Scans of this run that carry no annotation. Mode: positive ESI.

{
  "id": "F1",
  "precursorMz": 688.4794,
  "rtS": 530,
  "moz": [244.1340,262.1430,306.1307,308.1458,516.3322,576.3481,628.4604,629.4597,686.4787,688.4863],
  "intensity": [0.03,0.03,0.03,0.06,0.09,0.08,0.21,0.12,0.13,1.00]
}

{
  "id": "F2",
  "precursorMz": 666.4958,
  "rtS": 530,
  "moz": [216.1328,234.1492,244.1327,262.1402,280.1512,290.1364,291.1398,308.1459,309.1475,622.0303],
  "intensity": [0.26,0.17,0.30,0.41,0.19,0.47,0.15,1.00,0.29,0.24]
}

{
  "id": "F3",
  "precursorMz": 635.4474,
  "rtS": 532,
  "moz": [215.0974,409.1874,410.1841,505.3005,521.3058,522.3232,523.3163,524.3401,633.4324,635.4445],
  "intensity": [0.06,0.11,0.06,0.08,0.35,0.12,0.17,0.10,0.84,1.00]
}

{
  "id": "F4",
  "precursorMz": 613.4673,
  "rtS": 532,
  "moz": [149.0576,151.0742,169.0454,169.0872,193.0533,195.0641,221.0396,223.0611,239.0532,241.0707],
  "intensity": [0.36,0.40,0.62,0.34,0.34,0.46,0.92,0.57,0.40,1.00]
}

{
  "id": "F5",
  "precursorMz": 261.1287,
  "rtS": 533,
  "moz": [135.1150,137.0345,158.0874,172.0995,186.0473,229.1361,259.1889,261.1304],
  "intensity": [0.07,0.11,0.09,0.12,0.09,0.07,0.10,1.00]
}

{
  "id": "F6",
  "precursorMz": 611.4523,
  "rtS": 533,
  "moz": [192.0525,195.0604,197.0740,221.0383,223.0541,238.0602,239.0493,241.0653,350.1890,480.3256],
  "intensity": [0.23,0.57,0.33,1.00,0.41,0.37,0.65,0.30,0.33,0.34]
}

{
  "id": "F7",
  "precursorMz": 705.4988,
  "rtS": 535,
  "moz": [202.1418,327.0662,328.0806,453.2120,453.2471,454.2029,579.3501,580.3693,703.4152,705.5062],
  "intensity": [0.24,0.61,0.29,0.63,0.40,0.25,0.71,0.85,0.26,1.00]
}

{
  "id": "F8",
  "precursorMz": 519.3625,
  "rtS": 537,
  "moz": [124.0855,183.1006,208.1218,211.1416,296.1150,363.1700,407.2442,408.2484,463.2916,519.3589],
  "intensity": [0.18,0.12,0.14,0.16,0.19,0.14,0.42,0.13,0.15,1.00]
}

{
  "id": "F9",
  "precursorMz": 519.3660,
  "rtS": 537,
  "moz": [121.1009,169.0621,191.1368,207.1763,364.1627,407.2415,409.2669,516.2489,517.5406,519.3648],
  "intensity": [0.08,0.08,0.08,0.12,0.09,0.46,0.09,0.09,0.09,1.00]
}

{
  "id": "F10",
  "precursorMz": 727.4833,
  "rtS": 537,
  "moz": [290.1389,311.1100,311.2937,365.7793,406.6945,427.7866,436.1830,625.4968,707.5120,725.4772],
  "intensity": [0.81,0.87,1.00,0.82,0.86,0.87,0.80,0.93,0.82,0.98]
}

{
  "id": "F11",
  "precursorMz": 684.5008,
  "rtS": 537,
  "moz": [203.0977,210.0662,219.1335,382.2210,446.2063,494.3424,519.3632,520.3635,522.3688,684.5060],
  "intensity": [0.19,0.19,0.20,0.60,0.20,0.34,1.00,0.63,0.18,0.21]
}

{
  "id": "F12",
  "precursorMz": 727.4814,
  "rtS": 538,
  "moz": [247.0950,336.1484,466.3305,506.2705,519.3688,520.3781,580.4047,632.4207,725.4672,727.4854],
  "intensity": [0.10,0.08,0.09,0.09,0.12,0.09,0.12,0.08,0.11,1.00]
}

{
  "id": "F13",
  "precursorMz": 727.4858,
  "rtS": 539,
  "moz": [167.0513,249.1033,289.2250,290.1413,311.1241,336.1859,338.2506,392.2652,519.3646,727.4966],
  "intensity": [0.16,0.14,0.18,0.34,0.18,0.15,0.15,0.15,0.23,1.00]
}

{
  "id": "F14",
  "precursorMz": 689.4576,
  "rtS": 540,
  "moz": [112.0754,179.1202,190.8940,221.0786,235.1398,261.1012,263.1242,369.2249,585.4527,689.4596],
  "intensity": [0.17,0.14,0.18,0.14,0.21,0.15,0.27,0.14,0.14,1.00]
}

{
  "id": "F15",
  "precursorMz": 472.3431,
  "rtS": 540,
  "moz": [95.0880,165.0331,184.0633,186.0919,220.0900,314.2101,332.2180,333.2214,342.2025,360.2102],
  "intensity": [0.13,0.13,0.16,0.20,0.16,0.21,1.00,0.22,0.20,0.50]
}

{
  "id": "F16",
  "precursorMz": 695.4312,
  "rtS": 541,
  "moz": [163.0960,248.1623,255.1157,365.2922,390.0557,424.2758,499.0976,693.4340,693.4937,695.4260],
  "intensity": [0.04,0.03,0.04,0.04,0.04,0.04,0.04,0.04,0.04,1.00]
}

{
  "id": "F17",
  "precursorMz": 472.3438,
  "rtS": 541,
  "moz": [129.0672,157.0979,158.0905,185.0750,215.1098,219.1148,314.2126,332.2159,360.2123,361.2192],
  "intensity": [0.91,0.35,0.18,0.20,0.18,0.20,0.31,0.79,1.00,0.33]
}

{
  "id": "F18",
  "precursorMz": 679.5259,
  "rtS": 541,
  "moz": [233.1288,251.1401,279.1325,354.2148,391.2589,392.2584,409.2672,437.3340,465.3322,679.5306],
  "intensity": [0.16,0.12,0.13,0.12,1.00,0.22,0.21,0.17,0.24,0.17]
}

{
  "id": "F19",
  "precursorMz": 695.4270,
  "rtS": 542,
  "moz": [119.0898,189.0345,233.1450,267.0746,279.1266,312.2934,336.1364,339.1178,692.4688,695.4307],
  "intensity": [0.12,0.10,0.10,0.12,0.11,0.10,0.12,0.12,0.12,1.00]
}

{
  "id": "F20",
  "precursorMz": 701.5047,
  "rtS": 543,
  "moz": [125.0574,151.0745,299.0524,355.0622,453.2116,459.3297,460.3264,589.3840,622.4978,701.5080],
  "intensity": [0.17,0.11,0.11,0.15,0.13,0.14,0.11,0.15,0.10,1.00]
}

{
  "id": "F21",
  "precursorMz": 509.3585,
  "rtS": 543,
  "moz": [159.1180,195.0571,217.0861,283.2764,286.1130,318.7840,397.2261,398.2146,400.8013,509.3600],
  "intensity": [0.06,0.05,0.05,0.06,0.07,0.05,0.11,0.06,0.05,1.00]
}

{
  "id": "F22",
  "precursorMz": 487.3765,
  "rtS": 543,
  "moz": [129.0707,157.0955,181.1083,199.1088,200.1249,216.9870,217.1195,222.0959,245.1202,251.0669],
  "intensity": [0.30,0.30,0.17,0.68,0.22,0.19,0.35,0.14,1.00,0.13]
}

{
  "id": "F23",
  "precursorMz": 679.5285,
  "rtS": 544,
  "moz": [173.0714,179.1511,335.1960,336.1978,353.2047,363.2968,391.2559,465.3368,493.3923,595.4623],
  "intensity": [0.22,0.20,1.00,0.21,0.37,0.23,0.26,0.65,0.39,0.30]
}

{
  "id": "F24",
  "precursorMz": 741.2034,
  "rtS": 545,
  "moz": [147.0576,149.0367,221.1054,239.0981,281.0542,281.0783,299.0468,299.0821,341.0228,415.0627],
  "intensity": [0.63,0.70,0.64,0.63,1.00,0.86,0.51,0.58,0.87,0.62]
}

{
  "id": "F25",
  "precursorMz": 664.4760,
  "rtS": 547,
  "moz": [334.1951,336.1735,380.2000,440.2306,441.2021,441.2344,551.3204,552.3474,622.0172,664.4724],
  "intensity": [0.15,0.14,0.16,0.16,0.19,0.18,0.16,0.61,0.22,1.00]
}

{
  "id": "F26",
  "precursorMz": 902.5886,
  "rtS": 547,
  "moz": [270.9484,339.1493,340.1702,342.1608,369.1769,430.2347,455.4510,737.4830,842.6214,900.6088],
  "intensity": [0.42,0.36,0.32,0.35,0.48,0.37,0.36,0.35,0.60,1.00]
}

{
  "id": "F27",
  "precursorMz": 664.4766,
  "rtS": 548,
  "moz": [278.1229,278.1658,278.1984,334.2053,380.2162,492.3275,508.4333,552.3674,552.4180,662.4949],
  "intensity": [0.41,0.36,0.28,0.29,0.38,0.49,0.25,1.00,0.47,0.47]
}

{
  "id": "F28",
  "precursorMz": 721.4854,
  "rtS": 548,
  "moz": [221.0732,265.0648,267.0857,285.0907,327.0792,579.3608,661.4547,719.4609,719.5043,721.4773],
  "intensity": [0.17,0.18,0.77,0.18,0.16,0.21,0.22,0.46,0.36,1.00]
}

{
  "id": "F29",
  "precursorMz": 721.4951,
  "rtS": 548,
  "moz": [193.0938,265.0722,267.0819,285.1038,308.1495,327.0747,579.3904,593.3835,719.4792,721.4990],
  "intensity": [0.23,0.23,0.44,0.35,0.43,0.21,0.20,0.34,0.71,1.00]
}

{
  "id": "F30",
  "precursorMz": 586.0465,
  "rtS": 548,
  "moz": [149.1268,161.9799,177.0834,185.9728,274.9242,283.2859,394.9597,475.9882,558.0167,559.0222],
  "intensity": [0.13,0.20,0.14,0.14,0.14,0.21,0.17,0.16,1.00,0.19]
}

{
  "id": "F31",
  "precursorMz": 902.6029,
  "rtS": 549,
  "moz": [191.0045,283.8607,388.1758,397.2897,460.2577,480.2552,842.5895,843.5784,900.5796,902.5964],
  "intensity": [0.14,0.12,0.33,0.14,0.12,0.11,0.28,0.14,0.16,1.00]
}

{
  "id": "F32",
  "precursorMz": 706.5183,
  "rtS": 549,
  "moz": [288.1466,324.1340,370.1398,418.2323,436.2732,453.2201,482.2686,579.3610,594.3975,706.5217],
  "intensity": [0.12,0.17,0.15,0.15,0.15,0.14,0.23,0.35,0.58,1.00]
}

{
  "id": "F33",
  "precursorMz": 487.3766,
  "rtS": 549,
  "moz": [129.0674,143.0845,144.0908,171.1145,176.1569,189.0896,228.1113,329.2262,377.1916,485.3775],
  "intensity": [0.16,1.00,0.29,0.16,0.15,0.36,0.11,0.10,0.14,0.13]
}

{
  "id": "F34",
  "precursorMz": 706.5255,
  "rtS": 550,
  "moz": [177.0925,334.1251,418.2652,438.2880,482.2894,579.3550,580.3696,594.4005,595.3998,706.5286],
  "intensity": [0.18,0.09,0.17,0.12,0.08,0.13,0.13,0.34,0.18,1.00]
}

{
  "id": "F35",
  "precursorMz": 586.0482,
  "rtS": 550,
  "moz": [267.9594,287.9288,302.1339,328.2407,343.1766,413.9732,441.3219,455.9877,476.0102,558.0203],
  "intensity": [0.11,0.11,0.15,0.12,0.14,0.24,0.12,0.14,0.14,1.00]
}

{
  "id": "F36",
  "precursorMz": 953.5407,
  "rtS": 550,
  "moz": [149.0516,163.1014,563.2244,564.2343,619.2896,620.2930,675.3509,676.3670,731.4244,732.4300],
  "intensity": [0.17,0.27,1.00,0.38,0.66,0.27,0.44,0.21,0.34,0.16]
}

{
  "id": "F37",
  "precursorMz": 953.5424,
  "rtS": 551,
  "moz": [415.1808,471.2396,563.2266,564.2380,619.2966,620.3030,675.3568,676.3623,731.4227,732.4232],
  "intensity": [0.19,0.16,1.00,0.43,0.51,0.30,0.67,0.19,0.39,0.21]
}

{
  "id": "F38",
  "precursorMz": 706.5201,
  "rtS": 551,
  "moz": [301.0627,306.1306,327.0818,334.1555,438.2961,453.2139,454.2174,482.2862,594.4001,702.5112],
  "intensity": [0.38,0.62,0.28,0.32,0.34,0.64,0.41,0.71,1.00,0.47]
}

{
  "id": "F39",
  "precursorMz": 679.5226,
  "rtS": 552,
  "moz": [279.1324,335.1975,353.2066,391.2580,392.2613,409.2686,465.3297,466.3311,521.3853,679.5176],
  "intensity": [0.31,1.00,0.22,1.00,0.35,0.24,0.44,0.30,0.23,0.23]
}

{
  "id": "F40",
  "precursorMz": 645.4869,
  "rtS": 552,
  "moz": [177.0865,178.0874,179.0981,193.1168,265.1777,266.1738,309.2027,310.2094,337.2359,469.3567],
  "intensity": [1.00,0.09,0.08,0.31,0.20,0.06,0.19,0.06,0.28,0.16]
}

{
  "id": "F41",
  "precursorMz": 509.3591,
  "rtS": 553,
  "moz": [110.0924,137.1240,143.0845,233.1846,285.0988,285.8673,324.2079,397.2290,398.2401,509.3598],
  "intensity": [0.04,0.04,0.05,0.04,0.11,0.05,0.07,0.45,0.12,1.00]
}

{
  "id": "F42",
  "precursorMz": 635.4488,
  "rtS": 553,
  "moz": [134.0911,411.1920,465.2392,521.3068,522.3123,523.3254,524.3346,579.3859,633.4344,635.4484],
  "intensity": [0.02,0.04,0.03,0.12,0.06,0.22,0.08,0.03,0.31,1.00]
}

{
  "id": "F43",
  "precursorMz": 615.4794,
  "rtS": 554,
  "moz": [151.0750,169.0465,177.0863,193.1165,195.0638,197.0785,223.0605,241.0698,309.2043,337.2298],
  "intensity": [0.18,0.19,1.00,0.41,0.18,0.14,0.20,0.28,0.19,0.19]
}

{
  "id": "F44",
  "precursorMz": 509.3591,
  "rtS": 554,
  "moz": [235.0889,255.2487,281.7963,285.1208,323.2092,397.2339,407.2845,452.7996,507.4022,509.3560],
  "intensity": [0.14,0.14,0.14,0.14,0.14,0.40,0.15,0.17,0.17,1.00]
}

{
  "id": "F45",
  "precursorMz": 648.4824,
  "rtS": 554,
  "moz": [190.1243,245.1210,276.1630,286.1453,304.1546,322.1697,378.2287,406.2207,462.2853,490.3518],
  "intensity": [0.54,0.26,0.20,0.85,0.64,0.28,1.00,0.54,0.20,0.25]
}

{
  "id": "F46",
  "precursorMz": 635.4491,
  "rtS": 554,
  "moz": [109.0704,225.0762,403.2461,409.1737,521.3138,522.3135,523.3157,524.3160,633.4388,635.4554],
  "intensity": [0.04,0.05,0.04,0.04,0.21,0.08,0.14,0.05,0.48,1.00]
}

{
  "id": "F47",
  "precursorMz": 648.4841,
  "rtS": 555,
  "moz": [190.1196,226.1189,245.1138,286.1420,304.1519,322.1642,332.2213,350.1567,378.2249,648.4789],
  "intensity": [0.54,0.31,0.21,1.00,0.51,0.37,0.21,0.22,0.65,0.24]
}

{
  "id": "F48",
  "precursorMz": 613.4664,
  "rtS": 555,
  "moz": [151.0734,169.0500,177.0860,179.0331,195.0637,197.0769,221.0426,223.0633,239.0557,241.0685],
  "intensity": [0.24,0.29,0.40,0.28,0.50,0.24,1.00,0.21,0.36,0.43]
}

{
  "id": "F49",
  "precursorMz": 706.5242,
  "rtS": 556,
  "moz": [218.1519,244.1347,246.1522,262.1490,290.1368,319.1343,336.1451,579.3638,594.3989,706.5228],
  "intensity": [0.24,0.46,0.84,0.27,1.00,0.22,0.40,0.28,0.36,0.62]
}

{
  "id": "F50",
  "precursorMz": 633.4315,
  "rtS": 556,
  "moz": [115.0707,195.0699,241.0629,409.1850,465.2656,521.3068,522.3109,523.3198,577.3790,633.4382],
  "intensity": [0.04,0.03,0.04,0.10,0.03,0.36,0.07,0.07,0.08,1.00]
}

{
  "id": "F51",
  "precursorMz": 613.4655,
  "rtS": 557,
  "moz": [149.0546,151.0662,165.0547,169.0455,177.0831,195.0584,197.0758,221.0401,239.0489,241.0647],
  "intensity": [0.80,0.34,0.32,0.32,0.44,0.46,0.32,1.00,0.82,0.63]
}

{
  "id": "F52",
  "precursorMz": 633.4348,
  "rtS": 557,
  "moz": [267.0934,353.2284,409.1827,521.3137,522.3146,522.3772,523.3911,577.3838,629.9677,633.4387],
  "intensity": [0.04,0.05,0.14,0.50,0.15,0.04,0.05,0.04,0.04,1.00]
}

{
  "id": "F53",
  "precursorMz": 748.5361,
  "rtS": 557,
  "moz": [164.0693,228.0895,340.2038,537.3345,576.3416,576.3882,666.5282,688.5155,689.5231,748.5317],
  "intensity": [0.10,0.29,0.12,0.11,0.10,0.24,0.18,0.59,0.34,1.00]
}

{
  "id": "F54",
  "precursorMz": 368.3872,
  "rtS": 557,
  "moz": [199.9695,213.1267,228.2151,231.1673,284.2884,285.2982,312.3205,313.3361,323.2379,366.3626],
  "intensity": [0.18,0.18,0.21,0.18,1.00,0.18,0.67,0.19,0.17,0.27]
}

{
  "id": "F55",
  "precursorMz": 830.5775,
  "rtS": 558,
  "moz": [157.1236,315.1600,334.1633,656.4189,718.4619,768.4590,768.5507,770.5690,828.5817,830.5779],
  "intensity": [0.04,0.05,0.15,0.05,0.06,0.05,0.05,0.13,0.14,1.00]
}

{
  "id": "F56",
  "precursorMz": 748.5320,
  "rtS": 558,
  "moz": [124.0798,211.0349,211.0513,260.1618,326.1867,334.1760,443.2693,688.5137,689.5059,705.4876],
  "intensity": [0.29,0.35,0.33,0.41,0.30,0.35,0.29,0.99,1.00,0.44]
}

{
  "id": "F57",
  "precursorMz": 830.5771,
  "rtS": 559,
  "moz": [332.1504,334.1604,336.1646,339.1018,659.4408,718.4885,770.5584,771.5582,828.5505,830.5762],
  "intensity": [0.05,0.12,0.05,0.07,0.06,0.05,0.08,0.08,0.07,1.00]
}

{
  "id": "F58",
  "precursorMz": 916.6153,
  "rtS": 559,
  "moz": [217.0960,286.1794,291.8304,299.1753,314.1741,360.1846,416.1861,471.2282,647.4595,916.6026],
  "intensity": [0.11,0.11,0.13,0.10,0.12,0.14,0.11,0.16,0.15,1.00]
}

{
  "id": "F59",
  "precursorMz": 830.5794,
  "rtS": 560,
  "moz": [239.0632,288.1305,332.1494,334.1667,770.5524,770.6002,771.5840,828.5609,828.6389,830.5808],
  "intensity": [0.07,0.12,0.08,0.28,0.20,0.10,0.08,0.22,0.09,1.00]
}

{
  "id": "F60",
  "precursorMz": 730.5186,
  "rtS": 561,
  "moz": [220.1227,239.0898,279.1498,294.1270,391.2733,392.2897,477.3007,560.2589,618.4050,727.4650],
  "intensity": [0.16,0.70,0.20,0.54,1.00,0.21,0.24,0.23,0.22,0.17]
}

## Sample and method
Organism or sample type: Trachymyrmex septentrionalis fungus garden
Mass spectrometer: maXis
Preparation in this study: Fungus gardens extracted with dichloromethane:methanol 2:1; UltiMate 3000 UPLC, Kinetex C18 1.7 um 50x2.1 mm column, maXis Q-TOF, ESI positive.
This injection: method: reverse phase C18, ESI positive, maXis Q-TOF; latitude and longitude as deposited: 34.92 N, 79.35 W; material: fungus garden; extract: dichloromethane-methanol 2:1
Data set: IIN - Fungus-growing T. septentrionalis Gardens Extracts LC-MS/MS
